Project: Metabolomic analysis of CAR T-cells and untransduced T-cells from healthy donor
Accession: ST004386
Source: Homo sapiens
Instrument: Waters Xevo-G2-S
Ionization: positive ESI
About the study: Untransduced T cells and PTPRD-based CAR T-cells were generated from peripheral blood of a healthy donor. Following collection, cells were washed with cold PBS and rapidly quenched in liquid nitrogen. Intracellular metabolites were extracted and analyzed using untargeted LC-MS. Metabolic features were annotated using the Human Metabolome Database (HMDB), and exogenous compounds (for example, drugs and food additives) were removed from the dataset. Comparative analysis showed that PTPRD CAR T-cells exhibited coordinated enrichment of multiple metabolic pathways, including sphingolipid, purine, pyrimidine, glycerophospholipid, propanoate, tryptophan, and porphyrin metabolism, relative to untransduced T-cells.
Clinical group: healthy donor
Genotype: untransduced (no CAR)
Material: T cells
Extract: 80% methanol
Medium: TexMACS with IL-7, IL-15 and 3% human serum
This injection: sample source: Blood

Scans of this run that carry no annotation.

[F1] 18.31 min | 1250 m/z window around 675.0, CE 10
184.1 (999), 201.1 (135), 227.2 (237), 270.3 (147), 279.1 (154), 323.3 (209), 357.2 (190), 443.4 (146), 487.4 (134), 531.4 (141), 575.5 (137), 663.5 (143), 757.6 (135), 760.6 (134)

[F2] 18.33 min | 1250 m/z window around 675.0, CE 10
85.0 (136), 133.1 (134), 184.1 (999), 201.1 (137), 227.2 (238), 270.3 (131), 279.1 (162), 323.3 (165), 357.2 (185), 443.4 (135), 487.4 (146), 531.4 (140), 575.5 (144), 663.5 (144)

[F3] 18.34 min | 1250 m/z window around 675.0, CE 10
85.0 (149), 184.1 (999), 201.1 (147), 227.2 (260), 279.1 (163), 323.3 (150), 357.2 (208), 371.2 (144), 443.4 (139), 487.4 (145), 531.4 (153), 575.5 (142), 663.5 (148), 713.6 (150)

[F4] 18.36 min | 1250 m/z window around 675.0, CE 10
85.0 (156), 133.1 (136), 184.1 (999), 201.1 (149), 227.2 (290), 279.1 (168), 357.2 (209), 371.2 (148), 443.4 (150), 487.4 (153), 531.4 (151), 575.5 (144), 663.5 (142), 713.6 (259)

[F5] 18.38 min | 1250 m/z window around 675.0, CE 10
85.0 (154), 184.1 (999), 201.1 (145), 227.2 (331), 279.1 (183), 357.2 (202), 371.2 (144), 443.4 (146), 487.4 (150), 531.4 (142), 575.5 (149), 663.5 (149), 713.6 (375), 714.6 (158)

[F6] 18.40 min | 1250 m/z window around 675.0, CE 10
85.0 (173), 184.1 (999), 201.1 (161), 227.2 (384), 279.1 (182), 357.2 (220), 371.2 (155), 443.4 (151), 469.4 (185), 487.4 (162), 531.4 (149), 663.5 (150), 713.6 (510), 714.6 (215)

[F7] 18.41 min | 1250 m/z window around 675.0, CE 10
85.0 (168), 149.0 (160), 184.1 (999), 201.1 (148), 227.2 (383), 279.1 (176), 357.2 (205), 443.4 (147), 469.4 (271), 487.4 (149), 531.4 (146), 713.6 (502), 714.6 (223), 823.6 (144)

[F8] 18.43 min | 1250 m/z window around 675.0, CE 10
85.0 (166), 149.0 (258), 184.1 (999), 227.2 (373), 279.1 (173), 357.2 (211), 443.4 (154), 469.4 (499), 470.4 (152), 487.4 (150), 531.4 (152), 713.6 (503), 714.6 (202), 823.6 (160)

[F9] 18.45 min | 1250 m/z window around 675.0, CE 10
85.0 (170), 149.0 (392), 184.1 (999), 201.1 (166), 227.2 (363), 279.1 (177), 357.2 (207), 443.4 (148), 469.4 (840), 470.4 (266), 531.4 (150), 713.6 (420), 714.6 (176), 823.6 (175)

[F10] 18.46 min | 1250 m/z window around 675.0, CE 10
85.0 (138), 149.0 (463), 184.1 (869), 201.1 (127), 227.2 (264), 279.1 (149), 357.2 (174), 371.2 (120), 469.4 (999), 470.4 (310), 487.4 (123), 531.4 (120), 713.6 (258), 823.6 (150)

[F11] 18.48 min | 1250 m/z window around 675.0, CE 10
85.0 (104), 149.0 (429), 184.1 (619), 201.1 (91), 227.2 (171), 279.1 (102), 329.2 (89), 357.2 (127), 469.4 (999), 470.4 (303), 487.4 (92), 575.5 (91), 713.6 (145), 823.6 (126)

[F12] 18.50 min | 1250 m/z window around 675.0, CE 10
85.0 (94), 133.1 (83), 149.0 (420), 184.1 (560), 201.1 (85), 227.2 (135), 279.1 (97), 329.2 (84), 357.2 (111), 469.4 (999), 470.4 (293), 487.4 (79), 713.6 (88), 823.6 (115)

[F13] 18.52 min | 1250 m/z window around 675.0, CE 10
85.0 (95), 149.0 (416), 184.1 (600), 201.1 (87), 227.2 (128), 279.1 (95), 329.2 (85), 357.2 (113), 371.2 (79), 443.4 (80), 469.4 (999), 470.4 (306), 487.4 (79), 823.6 (131)

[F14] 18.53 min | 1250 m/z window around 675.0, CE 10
85.0 (107), 133.1 (85), 149.0 (423), 184.1 (686), 201.1 (91), 227.2 (133), 279.1 (102), 357.2 (124), 371.2 (85), 443.4 (86), 469.4 (999), 470.4 (296), 531.4 (90), 823.6 (154)

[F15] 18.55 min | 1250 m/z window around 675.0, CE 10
85.0 (127), 133.1 (107), 149.0 (427), 184.1 (844), 201.1 (117), 227.2 (164), 279.1 (132), 357.2 (157), 443.4 (108), 469.4 (999), 470.4 (305), 487.4 (109), 531.4 (111), 823.6 (185)

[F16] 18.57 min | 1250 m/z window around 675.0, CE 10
85.0 (144), 149.0 (374), 184.1 (999), 201.1 (127), 227.2 (187), 279.1 (145), 357.2 (174), 469.4 (856), 470.4 (262), 487.4 (121), 531.4 (123), 669.5 (144), 823.6 (224), 824.6 (123)

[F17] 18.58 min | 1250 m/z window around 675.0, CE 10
85.0 (138), 149.0 (275), 184.1 (999), 201.1 (120), 227.2 (177), 279.1 (136), 357.2 (155), 469.4 (589), 470.4 (181), 487.4 (116), 531.4 (112), 669.5 (192), 823.6 (212), 824.6 (118)

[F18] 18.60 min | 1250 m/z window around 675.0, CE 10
85.0 (143), 133.1 (115), 149.0 (220), 184.1 (999), 201.1 (130), 227.2 (194), 279.1 (144), 357.2 (153), 469.4 (445), 470.4 (137), 531.4 (114), 669.5 (252), 823.6 (213), 824.6 (117)

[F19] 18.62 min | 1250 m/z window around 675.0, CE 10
85.0 (146), 133.1 (127), 149.0 (183), 184.1 (999), 201.1 (131), 227.2 (211), 279.1 (142), 357.2 (164), 443.4 (118), 469.4 (358), 487.4 (114), 531.4 (117), 669.5 (292), 823.6 (213)

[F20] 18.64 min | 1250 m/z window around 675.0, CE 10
85.0 (155), 133.1 (130), 149.0 (156), 184.1 (999), 201.1 (130), 227.2 (221), 279.1 (151), 357.2 (158), 443.4 (120), 469.4 (305), 487.4 (119), 531.4 (126), 669.5 (299), 823.6 (197)

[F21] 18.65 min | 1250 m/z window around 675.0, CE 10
85.0 (150), 133.1 (131), 149.0 (140), 184.1 (999), 201.1 (136), 227.2 (208), 279.1 (148), 357.2 (163), 443.4 (123), 469.4 (260), 487.4 (123), 531.4 (126), 669.5 (277), 823.6 (199)

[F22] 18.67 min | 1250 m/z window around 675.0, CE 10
85.0 (166), 133.1 (149), 149.0 (137), 184.1 (999), 201.1 (143), 227.2 (197), 279.1 (152), 357.2 (178), 371.2 (131), 443.4 (133), 469.4 (238), 487.4 (135), 669.5 (247), 823.6 (192)

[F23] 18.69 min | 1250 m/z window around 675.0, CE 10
85.0 (172), 133.1 (165), 149.0 (195), 184.1 (999), 201.1 (145), 227.2 (184), 279.1 (167), 357.2 (173), 413.3 (199), 469.4 (211), 487.4 (132), 669.5 (194), 782.6 (140), 823.6 (188)

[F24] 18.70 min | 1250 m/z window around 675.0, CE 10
85.0 (184), 133.1 (188), 149.0 (503), 184.1 (999), 227.2 (180), 279.1 (178), 357.2 (188), 413.3 (907), 414.3 (247), 469.4 (206), 738.5 (221), 760.5 (202), 761.1 (171), 823.6 (176)

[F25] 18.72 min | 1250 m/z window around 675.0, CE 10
133.1 (71), 149.0 (429), 184.1 (331), 301.2 (86), 357.2 (67), 413.3 (999), 414.3 (258), 694.5 (97), 695.0 (67), 716.5 (105), 717.0 (87), 738.5 (102), 739.0 (80), 760.5 (68)

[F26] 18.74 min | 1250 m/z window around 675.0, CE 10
133.1 (47), 149.0 (395), 184.1 (198), 301.2 (84), 413.3 (999), 414.3 (260), 650.5 (52), 672.5 (73), 673.0 (58), 694.5 (90), 695.0 (69), 716.5 (71), 717.0 (60), 738.5 (56)

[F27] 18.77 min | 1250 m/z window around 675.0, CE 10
133.1 (79), 149.0 (391), 184.1 (283), 413.3 (999), 414.3 (249), 606.4 (87), 628.5 (136), 629.0 (96), 650.5 (160), 651.0 (119), 672.5 (140), 673.0 (112), 694.5 (116), 695.0 (82)

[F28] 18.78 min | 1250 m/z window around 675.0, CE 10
133.1 (175), 149.0 (422), 184.1 (560), 393.3 (451), 413.3 (999), 414.3 (258), 584.4 (177), 606.4 (297), 606.9 (182), 628.5 (326), 629.0 (225), 650.5 (296), 651.0 (204), 672.5 (187)

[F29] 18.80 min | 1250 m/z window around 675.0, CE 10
149.0 (140), 184.1 (336), 393.3 (999), 394.3 (240), 413.3 (305), 562.4 (109), 584.4 (145), 584.9 (95), 606.4 (167), 606.9 (111), 628.5 (139), 650.5 (97), 1101.8 (103), 1145.9 (113)

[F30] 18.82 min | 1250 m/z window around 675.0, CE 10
129.1 (44), 149.0 (43), 184.1 (140), 393.3 (999), 393.5 (41), 394.3 (247), 413.3 (86), 562.4 (59), 584.4 (56), 606.4 (49), 1013.8 (43), 1057.8 (54), 1101.8 (55), 1145.9 (43)

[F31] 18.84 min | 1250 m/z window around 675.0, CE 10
129.1 (49), 184.1 (116), 297.2 (42), 393.3 (999), 393.5 (45), 394.3 (260), 395.3 (35), 413.3 (48), 540.4 (35), 562.4 (38), 969.7 (45), 1013.8 (54), 1057.8 (50), 1101.8 (36)

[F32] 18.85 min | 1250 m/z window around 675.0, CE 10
129.1 (48), 133.1 (37), 184.1 (127), 297.2 (38), 393.3 (999), 393.5 (44), 394.3 (256), 413.3 (47), 881.7 (42), 925.7 (63), 969.8 (72), 970.8 (38), 1013.8 (58), 1057.8 (41)

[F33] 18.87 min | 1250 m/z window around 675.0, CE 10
133.1 (58), 184.1 (180), 393.3 (999), 394.3 (231), 413.3 (60), 625.5 (48), 837.7 (76), 881.7 (105), 882.7 (52), 925.7 (109), 926.7 (57), 969.7 (92), 970.8 (48), 1013.8 (60)

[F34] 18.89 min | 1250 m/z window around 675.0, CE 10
133.1 (99), 184.1 (294), 311.3 (87), 393.3 (999), 394.3 (234), 413.3 (87), 749.6 (84), 793.6 (145), 837.7 (189), 838.7 (89), 881.7 (182), 882.7 (91), 925.7 (142), 969.7 (96)

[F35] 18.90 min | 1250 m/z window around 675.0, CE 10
133.1 (142), 184.1 (430), 311.3 (157), 393.3 (999), 394.3 (237), 413.3 (117), 705.6 (155), 749.6 (228), 793.6 (273), 794.6 (125), 837.7 (272), 838.7 (127), 881.7 (202), 925.7 (127)

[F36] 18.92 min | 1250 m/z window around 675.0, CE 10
133.1 (183), 184.1 (536), 227.2 (161), 311.3 (214), 393.3 (999), 394.3 (243), 413.3 (140), 661.5 (217), 705.6 (315), 749.6 (329), 750.6 (144), 793.6 (310), 837.7 (237), 881.7 (146)

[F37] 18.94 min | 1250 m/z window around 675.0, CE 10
85.0 (169), 133.1 (209), 184.1 (654), 227.2 (200), 311.3 (231), 393.3 (999), 394.3 (235), 573.5 (184), 617.5 (274), 661.5 (361), 705.6 (391), 706.6 (161), 749.6 (326), 793.6 (247)

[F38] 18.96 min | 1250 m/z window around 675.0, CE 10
85.0 (217), 133.1 (244), 184.1 (834), 227.2 (280), 279.1 (198), 311.3 (220), 393.3 (999), 394.3 (246), 529.5 (245), 573.5 (288), 617.5 (377), 661.5 (393), 705.6 (340), 749.6 (238)

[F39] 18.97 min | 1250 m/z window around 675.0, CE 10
85.0 (262), 133.1 (252), 184.1 (972), 227.2 (335), 279.1 (224), 357.2 (225), 371.2 (218), 393.3 (999), 394.3 (251), 529.5 (251), 573.5 (265), 617.5 (301), 661.5 (266), 705.6 (237)

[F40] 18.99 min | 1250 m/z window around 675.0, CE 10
85.0 (278), 133.1 (226), 184.1 (999), 201.1 (213), 227.2 (359), 279.1 (250), 357.2 (230), 371.2 (214), 393.3 (885), 394.3 (209), 413.3 (203), 443.4 (198), 487.4 (206), 531.4 (218)

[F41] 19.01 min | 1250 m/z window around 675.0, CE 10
85.0 (259), 133.1 (218), 184.1 (999), 201.1 (213), 227.2 (359), 279.1 (233), 357.2 (216), 371.2 (219), 393.3 (776), 394.3 (194), 443.4 (198), 447.4 (207), 487.4 (212), 531.4 (196)

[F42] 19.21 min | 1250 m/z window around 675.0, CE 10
85.0 (160), 105.0 (180), 184.1 (999), 227.2 (243), 279.1 (152), 311.3 (194), 313.2 (270), 393.3 (215), 531.4 (371), 537.4 (194), 553.4 (786), 554.4 (251), 569.4 (148), 786.7 (231)

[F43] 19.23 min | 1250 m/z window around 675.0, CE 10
85.0 (164), 184.1 (999), 201.1 (139), 227.2 (245), 279.1 (166), 313.2 (223), 371.2 (144), 393.3 (220), 447.4 (145), 531.4 (321), 537.4 (227), 553.4 (629), 554.4 (219), 786.7 (241)

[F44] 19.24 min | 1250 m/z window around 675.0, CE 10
85.0 (186), 184.1 (999), 201.1 (162), 227.2 (248), 279.1 (177), 313.2 (178), 393.3 (226), 447.4 (160), 531.4 (291), 537.4 (260), 553.4 (511), 554.4 (179), 671.6 (194), 786.7 (245)

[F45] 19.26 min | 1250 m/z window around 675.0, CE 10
85.0 (191), 184.1 (999), 201.1 (172), 227.2 (240), 279.1 (179), 371.2 (174), 393.3 (240), 443.4 (155), 447.4 (165), 531.4 (267), 537.4 (294), 553.4 (404), 671.6 (214), 786.7 (255)

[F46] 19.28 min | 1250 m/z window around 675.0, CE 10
85.0 (193), 184.1 (999), 201.1 (160), 227.2 (231), 279.1 (169), 371.2 (168), 393.3 (218), 447.4 (175), 487.4 (147), 531.4 (220), 537.4 (286), 553.4 (302), 671.6 (164), 786.7 (256)

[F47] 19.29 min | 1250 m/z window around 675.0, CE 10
85.0 (195), 184.1 (999), 201.1 (170), 227.2 (222), 279.1 (180), 371.2 (173), 393.3 (220), 443.4 (152), 447.4 (177), 487.4 (149), 531.4 (223), 537.4 (316), 553.4 (258), 786.7 (271)

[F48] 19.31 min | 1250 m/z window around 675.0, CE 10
85.0 (185), 184.1 (999), 201.1 (161), 227.2 (210), 279.1 (177), 371.2 (170), 393.3 (194), 447.4 (175), 487.4 (144), 531.4 (192), 537.4 (288), 553.4 (194), 786.7 (271), 787.7 (147)

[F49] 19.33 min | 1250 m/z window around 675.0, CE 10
85.0 (198), 184.1 (999), 201.1 (161), 227.2 (209), 279.1 (183), 371.2 (176), 393.3 (194), 447.4 (168), 487.4 (144), 531.4 (179), 537.4 (306), 553.4 (171), 575.5 (146), 786.7 (262)

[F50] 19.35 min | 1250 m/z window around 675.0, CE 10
85.0 (201), 184.1 (999), 201.1 (174), 227.2 (204), 279.1 (203), 371.2 (180), 393.3 (201), 443.4 (157), 447.4 (173), 531.4 (185), 537.4 (303), 553.4 (161), 786.7 (284), 787.7 (154)

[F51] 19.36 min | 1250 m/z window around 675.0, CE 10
85.0 (204), 184.1 (999), 201.1 (165), 227.2 (192), 279.1 (194), 371.2 (185), 393.3 (194), 443.4 (148), 447.4 (163), 487.4 (151), 531.4 (181), 537.4 (287), 786.7 (281), 787.7 (155)

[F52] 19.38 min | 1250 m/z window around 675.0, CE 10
85.0 (193), 184.1 (999), 201.1 (164), 227.2 (193), 279.1 (188), 357.2 (147), 371.2 (177), 393.3 (173), 447.4 (153), 487.4 (151), 531.4 (169), 537.4 (273), 786.7 (280), 787.7 (149)

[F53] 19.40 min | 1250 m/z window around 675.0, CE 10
85.0 (201), 184.1 (999), 201.1 (163), 227.2 (185), 279.1 (179), 357.2 (151), 371.2 (177), 393.3 (179), 447.4 (147), 487.4 (152), 531.4 (169), 537.4 (258), 786.7 (288), 787.7 (158)

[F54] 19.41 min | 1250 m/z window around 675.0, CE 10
85.0 (212), 184.1 (999), 201.1 (165), 227.2 (189), 279.1 (196), 357.2 (160), 371.2 (187), 393.3 (192), 443.4 (163), 487.4 (165), 531.4 (172), 537.4 (239), 786.7 (296), 787.7 (159)

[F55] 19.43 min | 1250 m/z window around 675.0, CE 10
85.0 (218), 184.1 (999), 201.1 (171), 227.2 (183), 279.1 (195), 357.2 (164), 371.2 (194), 393.3 (186), 443.4 (159), 487.4 (166), 531.4 (167), 537.4 (220), 786.7 (298), 787.7 (162)

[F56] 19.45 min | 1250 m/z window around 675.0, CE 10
85.0 (226), 184.1 (999), 201.1 (181), 227.2 (195), 279.1 (195), 357.2 (166), 371.2 (195), 393.3 (174), 443.4 (165), 487.4 (177), 531.4 (168), 537.4 (210), 786.7 (289), 787.7 (158)

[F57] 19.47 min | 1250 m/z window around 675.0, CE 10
85.0 (225), 184.1 (999), 201.1 (193), 227.2 (195), 279.1 (208), 338.4 (230), 357.2 (174), 371.2 (206), 393.3 (178), 443.4 (170), 487.4 (196), 531.4 (176), 537.4 (177), 786.7 (279)

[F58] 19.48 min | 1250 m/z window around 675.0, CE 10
85.0 (241), 184.1 (999), 201.1 (196), 227.2 (202), 279.1 (221), 338.4 (645), 357.2 (179), 371.2 (217), 393.3 (192), 443.4 (181), 487.4 (202), 531.4 (190), 663.5 (175), 786.7 (297)

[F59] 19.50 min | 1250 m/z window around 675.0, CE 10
85.0 (199), 184.1 (828), 201.1 (168), 227.2 (172), 279.1 (195), 321.3 (216), 338.4 (999), 339.4 (261), 357.2 (156), 371.2 (177), 393.3 (161), 487.4 (179), 531.4 (158), 786.7 (246)

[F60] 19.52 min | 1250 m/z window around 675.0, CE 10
85.0 (157), 184.1 (710), 201.1 (131), 227.2 (134), 279.1 (148), 321.3 (208), 338.4 (999), 339.4 (245), 357.2 (123), 371.2 (143), 487.4 (140), 531.4 (125), 663.5 (120), 786.7 (193)
